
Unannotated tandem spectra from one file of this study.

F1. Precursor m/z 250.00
strong (>30%): 157.0000
medium (5-30%): 53.0000
